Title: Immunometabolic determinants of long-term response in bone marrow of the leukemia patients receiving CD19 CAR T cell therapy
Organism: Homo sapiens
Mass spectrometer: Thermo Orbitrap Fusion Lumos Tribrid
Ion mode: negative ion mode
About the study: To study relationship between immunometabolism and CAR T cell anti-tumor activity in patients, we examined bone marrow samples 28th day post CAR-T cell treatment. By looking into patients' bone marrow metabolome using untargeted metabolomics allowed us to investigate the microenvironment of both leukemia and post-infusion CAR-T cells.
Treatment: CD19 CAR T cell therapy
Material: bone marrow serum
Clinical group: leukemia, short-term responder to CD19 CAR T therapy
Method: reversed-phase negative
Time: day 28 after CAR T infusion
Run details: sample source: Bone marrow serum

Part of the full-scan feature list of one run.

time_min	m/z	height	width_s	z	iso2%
7.93	412.211	1.2e6	3	2	-
7.93	488.193	6.6e5	2	-	-
7.93	825.427	3.0e5	2	-	-
7.94	225.113	3.6e5	3	-	-
7.94	119.050	1.8e5	3	-	-
7.95	467.192	6.7e5	3	-	-
7.95	164.997	3.2e5	29	-	-
7.95	476.183	2.6e5	4	-	-
7.95	259.155	2.3e5	11	-	-
7.96	437.180	5.5e5	2	-	-
7.97	200.129	1.3e6	2	-	-
7.97	385.169	1.9e5	6	-	-
7.98	211.098	7.5e5	4	-	-
7.98	167.108	2.3e5	6	-	-
7.99	228.991	1.3e6	9	1	-
7.99	115.921	3.9e5	9	-	-
7.99	146.961	1.9e5	86	-	-
8.00	525.271	9.3e5	2	1	-
8.00	253.108	3.3e5	3	-	-
8.00	221.004	2.6e5	37	-	-
8.01	253.135	8.5e5	3	-	-
8.01	176.998	5.7e5	14	-	-
8.01	297.125	2.9e5	2	-	-
8.01	455.156	2.2e5	4	-	-
8.01	583.313	2.1e5	5	-	-
8.01	271.155	2.1e5	3	-	-
8.02	208.984	4.8e5	11	-	-
8.02	231.006	4.5e5	9	-	-
8.02	483.151	3.4e5	3	-	-
8.02	237.036	1.9e5	10	-	-
8.03	313.120	5.2e5	3	-	-
8.03	527.286	4.1e5	3	1	-
8.03	132.991	1.9e5	62	-	-
8.03	387.185	2.8e5	4	-	-
8.03	509.276	1.8e5	2	-	-
8.05	215.129	1.1e6	3	1	-
8.05	198.114	1.9e5	3	-	-
8.06	427.198	1.9e5	7	-	-
8.07	217.018	6.9e5	4	1	-
8.07	500.136	4.8e5	3	1	-
8.08	481.208	9.7e5	3	1	-
8.08	165.056	3.6e5	4	-	-
8.09	775.679	1.2e6	3	1	-
8.09	525.271	7.1e5	2	1	-
8.09	582.139	4.1e5	3	-	-
8.10	606.329	1.1e6	3	1	-
8.10	271.155	3.1e5	3	-	-
8.10	465.250	2.6e5	2	-	-
8.11	223.098	9.4e5	3	-	-
8.11	514.284	8.6e5	3	1	-
8.11	351.018	3.4e5	4	-	-
8.11	179.108	2.0e5	2	-	-
8.11	273.044	2.0e5	2	-	-
8.12	255.114	2.6e5	2	-	-
8.13	313.120	5.9e5	2	-	-
8.13	159.103	4.8e5	5	-	-
8.13	523.219	2.5e5	4	-	-
8.14	345.038	2.0e5	62	-	-
8.16	565.302	9.0e5	4	1	-
8.17	227.129	9.1e5	5	1	-
8.18	273.171	1.9e5	6	-	-
8.19	343.086	2.5e5	5	-	-
8.20	509.276	7.6e5	3	1	-
8.20	222.080	3.9e5	2	-	-
8.20	323.073	3.4e5	2	-	-
8.20	372.085	2.9e5	2	-	-
8.20	310.164	2.6e5	2	-	-
8.20	439.198	2.5e5	3	-	-
8.20	495.224	2.5e5	2	-	-
8.20	247.020	1.9e5	41	-	-
8.21	331.177	4.5e5	3	-	-
8.22	408.086	7.9e5	2	-	-
8.22	225.150	6.8e5	3	-	-
8.23	121.066	5.0e5	4	-	-
8.23	261.153	2.4e5	40	-	-
8.23	269.011	2.1e5	2	-	-
8.24	222.114	6.6e5	2	-	-
8.24	465.250	6.2e5	2	-	-
8.24	467.265	5.2e5	3	-	-
8.24	441.214	3.4e5	2	-	-
8.24	195.007	1.9e5	21	-	-
8.25	589.300	2.5e5	2	-	-
8.25	145.008	2.1e5	4	-	-
8.26	404.213	5.3e5	3	-	-
8.26	209.004	4.3e5	73	-	-
8.26	313.120	4.2e5	2	-	-
8.26	429.177	3.0e5	2	-	-
8.26	313.036	2.5e5	3	-	-
8.27	307.119	8.9e5	2	-	-
8.27	159.103	4.8e5	3	-	-
8.28	190.993	3.4e5	67	-	-
8.28	431.229	2.9e5	6	-	-
8.29	547.138	7.3e5	2	-	-
8.29	180.989	6.9e5	32	-	-
8.29	244.985	6.2e5	29	-	-
8.29	294.983	2.2e5	8	-	-
8.29	443.229	1.9e5	2	-	-
8.30	274.995	7.8e5	72	-	-
8.30	564.227	4.9e5	2	-	-
8.30	185.003	3.4e5	28	-	-
8.32	205.009	4.6e5	30	-	-
8.33	223.000	1.1e6	24	-	-
8.33	224.563	5.3e5	26	-	-
8.33	363.027	4.6e5	117	-	-
8.33	116.996	4.1e5	61	-	-
8.33	377.044	2.3e5	45	-	-
8.33	178.297	1.9e5	3	-	-
8.34	385.169	3.5e5	5	-	-
8.35	327.099	8.1e5	2	-	-
8.35	174.999	5.3e5	5	-	-
8.36	253.010	3.9e5	71	-	-
8.36	509.239	2.4e5	3	-	-
8.36	327.028	1.8e5	16	-	-
8.36	261.074	6.7e5	2	-	-
8.37	283.020	3.0e5	83	-	-
8.37	493.245	1.9e5	4	-	-
8.38	255.006	6.4e5	55	-	-
8.39	192.989	1.1e6	45	-	-
8.39	303.027	3.4e5	67	-	-
8.40	539.250	8.3e5	2	-	-
8.40	357.101	5.4e5	4	-	-
8.40	325.184	4.9e5	115	-	-
8.40	287.032	4.7e5	35	-	-
8.40	634.334	2.8e5	53	-	-
8.40	436.053	2.6e5	4	-	-
8.40	267.026	2.0e5	31	-	-
8.40	274.976	2.0e5	3	-	-
8.40	219.845	2.0e5	43	-	-
8.40	171.007	1.8e5	40	-	-
8.41	218.988	1.2e6	5	-	-
8.41	238.995	1.1e6	11	-	-
8.41	220.984	1.0e6	7	-	-
8.41	301.011	6.6e5	88	-	-
8.41	387.185	4.1e5	4	-	-
8.41	198.982	2.7e5	17	-	-
8.41	234.983	2.5e5	11	-	-
8.41	179.013	2.2e5	39	-	-
8.42	260.997	8.9e5	15	-	-
8.42	609.315	4.8e5	3	-	-
8.42	315.027	4.2e5	45	-	-
8.42	233.004	3.6e5	63	-	-
8.42	301.048	2.5e5	29	-	-
8.42	231.142	2.0e5	28	-	-
8.42	222.048	1.9e5	3	-	-
8.42	378.984	1.9e5	10	-	-
8.43	251.129	4.4e5	2	-	-
8.43	200.998	2.3e5	92	-	-
8.43	345.155	2.2e5	2	-	-
8.43	225.060	1.9e5	34	-	-
8.43	539.017	1.8e5	24	-	-
8.44	441.213	8.1e5	2	-	-
8.44	194.988	5.1e5	16	-	-
8.44	130.993	5.0e5	9	-	-
8.44	342.984	1.9e5	5	-	-
8.45	311.014	6.4e5	20	-	-
8.45	229.874	1.9e5	37	-	-
8.46	217.009	2.5e5	44	-	-
8.47	197.003	5.8e5	44	-	-
8.47	443.156	5.0e5	4	-	-
8.47	378.084	4.5e5	2	-	-
8.48	250.995	6.1e5	60	-	-
8.48	265.010	5.7e5	57	-	-
8.48	169.008	3.2e5	35	-	-
8.48	128.997	2.4e5	70	-	-
8.49	273.017	9.7e5	45	-	-
8.49	499.291	7.6e5	3	-	-
8.49	212.997	4.3e5	29	-	-
8.49	301.120	4.1e5	2	-	-
8.49	335.033	3.9e5	55	-	-
8.49	243.033	3.3e5	3	-	-
8.49	287.223	3.1e5	6	-	-
8.49	178.297	2.7e5	16	-	-
8.50	157.087	9.6e5	5	-	-
8.50	497.276	7.9e5	2	-	-
8.50	202.994	7.2e5	34	-	-
8.50	284.980	3.9e5	28	-	-
8.50	211.019	2.7e5	32	-	-
8.50	457.237	2.0e5	23	-	-
8.50	409.051	1.9e5	29	-	-
8.51	299.187	4.8e5	5	-	-
8.53	260.979	3.1e5	32	-	-
8.53	225.070	2.1e5	21	-	-
8.53	186.999	8.6e5	43	-	-
8.53	285.016	4.6e5	58	-	-
8.53	207.005	4.4e5	34	-	-
8.53	253.144	3.1e5	5	-	-
8.53	166.993	2.9e5	42	-	-
8.54	303.007	8.1e5	60	-	-
8.54	154.993	4.5e5	46	-	-
8.54	542.337	4.1e5	50	-	-
8.55	327.652	2.5e5	5	-	-
8.55	410.991	2.4e5	29	-	-
8.56	305.023	1.1e6	45	-	-
8.56	306.983	2.3e5	11	-	-
8.58	251.092	8.0e5	3	-	-
8.58	321.017	7.2e5	85	-	-
8.58	395.034	4.3e5	102	-	-
8.58	248.979	3.7e5	9	-	-
8.59	446.292	1.0e6	3	-	-
8.59	229.009	1.0e6	17	-	-
